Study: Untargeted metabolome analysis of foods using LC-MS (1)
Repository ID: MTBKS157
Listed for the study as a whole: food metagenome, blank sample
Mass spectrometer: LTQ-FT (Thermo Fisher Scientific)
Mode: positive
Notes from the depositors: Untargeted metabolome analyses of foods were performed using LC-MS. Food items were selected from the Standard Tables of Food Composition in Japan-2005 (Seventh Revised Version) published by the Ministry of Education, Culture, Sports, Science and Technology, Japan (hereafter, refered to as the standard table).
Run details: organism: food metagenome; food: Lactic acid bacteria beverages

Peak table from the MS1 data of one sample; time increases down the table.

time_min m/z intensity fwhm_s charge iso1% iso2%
32.78 613.791 2.2e4 24 - - -
32.78 789.156 1.5e4 20 - - -
32.84 1104.604 5.1e4 13 1 61 20
32.84 947.917 4.6e4 13 2 72 -
32.84 844.363 1.9e4 15 2 72 -
32.88 462.231 2.1e4 8 - - -
32.88 724.878 1.7e4 10 2 70 -
32.91 635.817 2.8e4 11 2 63 -
32.91 724.342 1.7e4 11 - - -
32.94 755.915 1.8e4 15 2 95 -
32.94 782.368 1.6e4 7 - - -
32.97 504.280 6.4e4 17 3 90 -
32.97 306.824 3.8e4 7 3 48 -
33.00 490.239 2.7e4 14 1 24 -
33.00 379.232 1.7e4 16 2 37 -
33.02 918.457 1.8e4 14 1 50 -
33.05 657.309 3.3e4 21 - - -
33.05 653.691 1.7e4 10 - - -
33.08 205.097 2.3e4 12 - - -
33.08 498.795 2.2e4 12 2 51 -
33.08 474.911 1.9e4 14 - - -
33.11 554.731 3.9e4 10 2 43 -
33.11 652.328 2.9e4 23 1 27 -
33.14 670.318 1.7e4 9 - - -
33.14 562.825 1.5e4 14 - - -
33.14 424.922 1.5e4 37 - - -
33.17 579.822 3.1e4 11 2 56 -
33.17 613.769 2.5e4 18 - - -
33.17 690.488 2.4e4 29 - - -
33.17 789.125 1.8e4 29 - - -
33.17 552.395 1.6e4 31 - - -
33.20 642.825 2.6e4 12 - - -
33.29 660.852 2.8e4 12 - - -
33.29 690.501 2.6e4 34 - - -
33.29 613.782 2.5e4 21 - - -
33.29 409.187 2.3e4 14 1 21 -
33.29 544.309 2.0e4 12 1 30 -
33.29 789.140 1.8e4 39 - - -
33.29 552.404 1.7e4 15 - - -
33.29 837.376 1.6e4 29 - - -
33.29 595.374 1.6e4 24 - - -
33.29 540.758 1.5e4 12 2 78 -
33.32 205.096 5.9e4 19 1 22 -
33.32 492.248 2.0e4 10 - - -
33.34 781.364 7.3e4 10 2 68 -
33.34 613.755 2.2e4 5 - - -
33.34 943.488 2.0e4 10 1 33 -
33.34 947.917 1.6e4 14 2 113 -
33.34 266.481 1.5e4 14 - - -
33.34 552.382 1.5e4 12 - - -
33.37 724.343 2.8e4 17 2 74 -
33.37 472.247 2.1e4 10 2 54 -
33.37 266.482 1.5e4 12 - - -
33.40 474.911 2.5e4 12 3 96 -
33.40 252.806 2.1e4 12 - - -
33.40 424.930 1.5e4 12 - - -
33.43 789.162 1.6e4 10 - - -
33.46 696.149 2.0e4 10 - - -
33.46 690.520 1.9e4 12 - - -
33.46 613.797 1.9e4 13 - - -
33.46 511.256 1.6e4 12 - - -
33.49 757.456 2.8e4 10 1 38 -
33.49 663.337 2.2e4 21 - - -
33.49 695.748 2.1e4 13 - - -
33.49 695.947 1.8e4 12 - - -
33.49 391.253 1.7e4 8 - - -
33.49 391.284 1.5e4 172 - - -
33.51 379.232 5.8e4 12 2 32 -
33.54 498.795 6.2e4 10 2 47 -
33.57 663.339 2.3e4 9 - - -
33.57 613.774 2.0e4 19 - - -
33.57 663.738 1.6e4 10 - - -
33.60 628.785 5.4e4 17 2 43 -
33.60 562.825 4.3e4 10 2 59 -
33.60 703.867 3.0e4 12 2 64 -
33.60 663.539 2.5e4 12 - - -
33.60 613.753 1.6e4 10 - - -
33.62 473.704 2.4e4 11 2 37 -
33.62 690.493 2.1e4 18 - - -
33.62 420.893 1.6e4 13 3 70 -
33.62 596.322 1.5e4 40 2 56 -
33.62 630.926 1.5e4 18 - - -
33.68 490.239 2.3e4 28 1 27 -
33.68 485.903 1.5e4 20 3 72 -
33.75 1082.477 2.9e4 13 1 60 15
33.75 501.759 2.7e4 9 2 48 -
33.75 541.742 1.6e4 15 - - -
33.78 557.266 5.3e4 20 - - -
33.78 677.335 3.4e4 13 1 28 -
33.78 540.758 3.4e4 13 2 48 -
33.78 613.280 1.9e4 18 - - -
33.84 690.520 2.3e4 10 - - -
33.84 613.798 2.2e4 14 - - -
33.84 554.620 2.1e4 11 3 83 -
33.84 789.162 1.6e4 10 - - -
33.84 552.418 1.5e4 12 - - -
33.87 508.266 2.7e4 9 2 46 -
33.87 557.767 1.6e4 21 - - -
33.90 654.322 5.1e4 10 2 53 -
33.92 376.879 1.5e4 12 3 40 -
33.95 700.351 1.9e4 12 1 29 -
33.95 391.247 1.7e4 8 2 50 -
33.95 580.870 1.5e4 12 - - -
33.98 780.468 3.0e4 12 1 38 -
33.98 690.505 2.5e4 8 - - -
33.98 789.145 1.9e4 10 - - -
34.01 537.376 3.5e4 14 1 29 -
34.01 622.840 3.4e4 16 2 71 -
34.01 391.248 2.4e4 9 2 35 -
34.01 725.835 1.8e4 12 - - -
34.04 528.759 5.7e4 14 2 49 -
34.04 690.472 2.8e4 17 - - -
34.04 390.746 2.8e4 16 1 30 -
34.07 620.314 6.6e4 12 2 64 -
34.07 552.385 1.7e4 12 - - -
34.07 421.724 1.6e4 12 2 41 -
34.07 392.678 1.6e4 7 - - -
34.13 674.351 2.5e4 11 1 22 -
34.13 491.588 1.9e4 11 - - -
34.16 519.587 1.8e4 29 - - -
34.16 554.235 1.6e4 29 - - -
34.16 748.386 1.6e4 24 - - -
34.19 519.254 2.9e4 37 3 86 -
34.19 613.773 2.0e4 32 - - -
34.19 914.447 1.8e4 11 1 49 -
34.19 983.929 1.8e4 13 2 110 -
34.19 1112.522 1.8e4 11 1 53 -
34.19 748.135 1.7e4 18 - - -
34.19 654.310 1.7e4 9 - - -
34.21 789.782 2.3e4 15 - - -
34.21 790.181 2.1e4 19 - - -
34.21 770.976 2.1e4 9 - - -
34.21 459.732 1.9e4 11 2 41 -
34.25 613.763 2.3e4 18 - - -
34.25 789.347 1.7e4 13 3 122 -
34.25 790.382 1.7e4 15 - - -
34.25 738.568 1.6e4 24 - - -
34.25 552.389 1.5e4 9 - - -
34.28 757.370 5.3e4 20 - - -
34.28 757.772 4.4e4 20 - - -
34.28 789.345 2.1e4 11 3 100 -
34.28 663.539 2.1e4 13 - - -
34.28 741.856 1.6e4 18 2 75 -
34.31 757.170 3.3e4 20 1 44 -
34.31 789.981 2.5e4 24 - - -
34.31 550.335 2.1e4 11 - - -
34.31 946.464 1.5e4 18 2 69 -
34.35 631.477 3.5e4 17 3 59 -
34.35 757.972 3.5e4 15 - - -
34.35 631.310 2.7e4 13 3 67 -
34.35 510.586 2.1e4 24 3 47 -
34.35 706.354 1.8e4 17 - - -
34.38 378.705 5.0e4 13 2 38 -
34.38 604.636 4.0e4 22 - - -
34.38 604.135 2.4e4 18 - - -
34.38 691.355 1.7e4 29 2 45 -
34.38 604.969 1.7e4 18 - - -
34.38 707.621 1.6e4 19 2 55 -
34.38 631.129 1.5e4 20 - - -
34.41 461.240 2.5e4 20 - - -
34.41 789.132 1.9e4 33 - - -
34.41 738.769 1.7e4 20 - - -
34.41 738.969 1.5e4 22 - - -
34.44 725.561 7.1e4 18 - - -
34.44 690.492 2.8e4 60 - - -
34.44 613.780 2.3e4 14 - - -
34.44 706.157 1.7e4 16 - - -
34.47 604.302 5.7e4 20 2 47 -
34.47 604.469 5.3e4 20 - - -
34.47 539.288 5.1e4 14 2 55 -
34.47 905.949 2.8e4 17 2 74 -
34.47 510.251 2.6e4 42 - - -
34.47 905.698 2.2e4 13 2 99 -
34.49 724.760 6.4e4 20 1 52 -
34.49 577.460 5.9e4 16 - - -
34.49 693.350 4.4e4 16 - - -
34.49 825.168 2.4e4 7 - - -
34.49 498.288 2.2e4 15 2 44 -
34.49 706.359 2.2e4 11 - - -
34.49 706.556 1.7e4 11 - - -
34.49 424.923 1.6e4 15 - - -
34.53 995.590 4.3e4 13 1 55 17
34.53 828.665 2.4e4 13 2 85 -
34.53 586.309 2.4e4 13 1 34 -
34.53 605.959 1.6e4 9 3 82 -
34.56 577.293 6.6e4 13 3 76 -
34.56 865.686 5.4e4 16 - - -
34.56 865.436 4.9e4 18 2 67 -
34.56 434.269 3.4e4 13 2 43 -
34.56 577.795 2.8e4 13 - - -
34.56 865.185 2.6e4 20 1 73 -
34.59 660.939 3.9e4 18 - - -
34.59 828.916 3.2e4 22 2 50 -
34.59 461.240 1.8e4 20 3 79 -
34.62 550.451 4.8e4 18 3 58 -
34.62 475.738 4.0e4 13 2 44 -
34.62 825.673 3.0e4 20 - - -
34.62 577.126 2.9e4 20 - - -
34.62 660.830 2.2e4 17 2 97 -
34.65 550.284 5.1e4 13 3 70 -
